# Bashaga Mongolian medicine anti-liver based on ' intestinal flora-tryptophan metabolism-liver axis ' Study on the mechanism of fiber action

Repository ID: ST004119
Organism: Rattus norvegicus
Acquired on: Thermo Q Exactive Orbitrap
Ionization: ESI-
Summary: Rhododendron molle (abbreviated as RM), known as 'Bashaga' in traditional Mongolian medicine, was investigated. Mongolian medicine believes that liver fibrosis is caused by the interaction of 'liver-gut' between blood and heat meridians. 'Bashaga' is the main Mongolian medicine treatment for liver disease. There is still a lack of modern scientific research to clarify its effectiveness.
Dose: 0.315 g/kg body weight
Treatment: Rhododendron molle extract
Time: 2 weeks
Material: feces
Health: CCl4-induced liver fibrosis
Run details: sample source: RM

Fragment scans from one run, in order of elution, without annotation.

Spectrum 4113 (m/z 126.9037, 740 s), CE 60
| m/z | rel. int. |
|---|---|
| 60.998 | 3 |
| 78.551 | 4 |
| 101.122 | 3 |
| 126.904 | 100 |

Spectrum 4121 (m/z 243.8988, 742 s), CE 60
| m/z | rel. int. |
|---|---|
| 61.987 | 100 |
| 89.924 | 2 |
| 119.923 | 1 |

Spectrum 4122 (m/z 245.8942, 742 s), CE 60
| m/z | rel. int. |
|---|---|
| 61.987 | 100 |
| 91.920 | 2 |

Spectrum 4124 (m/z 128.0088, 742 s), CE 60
| m/z | rel. int. |
|---|---|
| 61.742 | 86 |
| 65.192 | 82 |
| 94.241 | 98 |
| 117.239 | 100 |

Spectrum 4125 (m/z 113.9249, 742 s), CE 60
| m/z | rel. int. |
|---|---|
| 54.560 | 1 |
| 97.930 | 100 |
| 111.540 | 1 |
| 113.925 | 22 |

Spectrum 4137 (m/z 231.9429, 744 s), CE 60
| m/z | rel. int. |
|---|---|
| 61.987 | 100 |

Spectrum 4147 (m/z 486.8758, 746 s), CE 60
| m/z | rel. int. |
|---|---|
| 84.436 | 42 |
| 92.343 | 100 |
| 105.580 | 45 |
| 143.783 | 45 |
| 150.860 | 48 |
| 200.547 | 62 |
| 207.158 | 45 |
| 264.333 | 46 |
| 423.577 | 51 |

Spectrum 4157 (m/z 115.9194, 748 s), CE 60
| m/z | rel. int. |
|---|---|
| 99.924 | 100 |
| 100.924 | 9 |
| 115.919 | 13 |

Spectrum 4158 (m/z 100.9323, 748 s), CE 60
| m/z | rel. int. |
|---|---|
| 61.987 | 12 |
| 100.932 | 100 |

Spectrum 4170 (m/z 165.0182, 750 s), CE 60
| m/z | rel. int. |
|---|---|
| 50.967 | 15 |
| 61.987 | 16 |
| 65.034 | 16 |
| 66.008 | 100 |
| 84.071 | 15 |
| 89.924 | 29 |
| 124.889 | 16 |
| 155.197 | 19 |

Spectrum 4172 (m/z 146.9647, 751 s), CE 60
| m/z | rel. int. |
|---|---|
| 61.987 | 100 |

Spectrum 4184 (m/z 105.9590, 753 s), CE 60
| m/z | rel. int. |
|---|---|
| 59.011 | 1 |
| 64.005 | 1 |
| 65.013 | 6 |
| 66.009 | 1 |
| 105.959 | 100 |

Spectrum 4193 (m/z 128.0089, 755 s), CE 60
| m/z | rel. int. |
|---|---|
| 61.126 | 75 |
| 78.545 | 82 |
| 92.342 | 95 |
| 99.410 | 77 |
| 99.924 | 100 |
| 113.689 | 82 |

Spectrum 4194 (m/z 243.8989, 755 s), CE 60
| m/z | rel. int. |
|---|---|
| 61.987 | 100 |
| 89.924 | 1 |

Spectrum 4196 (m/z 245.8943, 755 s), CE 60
| m/z | rel. int. |
|---|---|
| 61.987 | 100 |
| 63.991 | 1 |
| 91.919 | 1 |

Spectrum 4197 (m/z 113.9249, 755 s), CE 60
| m/z | rel. int. |
|---|---|
| 97.930 | 100 |
| 113.925 | 23 |

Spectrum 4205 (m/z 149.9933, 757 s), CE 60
| m/z | rel. int. |
|---|---|
| 50.112 | 76 |
| 50.602 | 89 |
| 51.484 | 76 |
| 53.847 | 78 |
| 61.987 | 93 |
| 68.763 | 81 |
| 75.307 | 81 |
| 82.429 | 95 |
| 112.369 | 100 |

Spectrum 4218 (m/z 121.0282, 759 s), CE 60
| m/z | rel. int. |
|---|---|
| 58.892 | 21 |
| 64.005 | 29 |
| 65.997 | 100 |
| 78.102 | 21 |
| 96.985 | 27 |

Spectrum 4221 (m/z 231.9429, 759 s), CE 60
| m/z | rel. int. |
|---|---|
| 61.987 | 100 |

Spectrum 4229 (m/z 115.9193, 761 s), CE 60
| m/z | rel. int. |
|---|---|
| 99.924 | 100 |
| 100.924 | 9 |
| 115.919 | 13 |

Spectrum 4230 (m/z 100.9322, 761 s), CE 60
| m/z | rel. int. |
|---|---|
| 99.924 | 100 |
| 100.924 | 8 |
| 100.932 | 6 |
| 100.959 | 10 |

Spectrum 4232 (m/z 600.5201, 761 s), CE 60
| m/z | rel. int. |
|---|---|
| 61.987 | 100 |
| 111.965 | 53 |
| 145.063 | 71 |
| 149.012 | 62 |
| 168.098 | 53 |
| 244.992 | 62 |

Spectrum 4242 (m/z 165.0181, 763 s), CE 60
| m/z | rel. int. |
|---|---|
| 61.987 | 17 |
| 66.008 | 100 |
| 89.924 | 48 |
| 91.920 | 12 |
| 127.076 | 9 |

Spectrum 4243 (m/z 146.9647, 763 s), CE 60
| m/z | rel. int. |
|---|---|
| 61.987 | 100 |
| 92.343 | 1 |

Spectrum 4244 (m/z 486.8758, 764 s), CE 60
| m/z | rel. int. |
|---|---|
| 68.003 | 79 |
| 70.033 | 78 |
| 70.952 | 84 |
| 146.024 | 86 |
| 146.186 | 91 |
| 216.069 | 100 |
| 220.988 | 91 |
| 287.030 | 89 |

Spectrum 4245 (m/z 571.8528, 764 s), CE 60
| m/z | rel. int. |
|---|---|
| 92.340 | 100 |
| 453.877 | 47 |

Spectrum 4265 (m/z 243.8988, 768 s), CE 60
| m/z | rel. int. |
|---|---|
| 61.987 | 100 |
| 89.924 | 2 |
| 119.922 | 1 |

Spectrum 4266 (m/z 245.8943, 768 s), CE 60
| m/z | rel. int. |
|---|---|
| 61.987 | 100 |
| 91.920 | 2 |
| 121.918 | 1 |

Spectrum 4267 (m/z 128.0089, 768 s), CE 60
| m/z | rel. int. |
|---|---|
| 57.432 | 77 |
| 60.971 | 94 |
| 64.654 | 82 |
| 65.717 | 91 |
| 83.713 | 100 |
| 88.709 | 91 |
| 91.839 | 96 |
| 99.924 | 100 |

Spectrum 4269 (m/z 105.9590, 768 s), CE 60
| m/z | rel. int. |
|---|---|
| 57.607 | 1 |
| 64.005 | 2 |
| 65.013 | 7 |
| 68.199 | 2 |
| 75.234 | 2 |
| 79.600 | 1 |
| 105.959 | 100 |
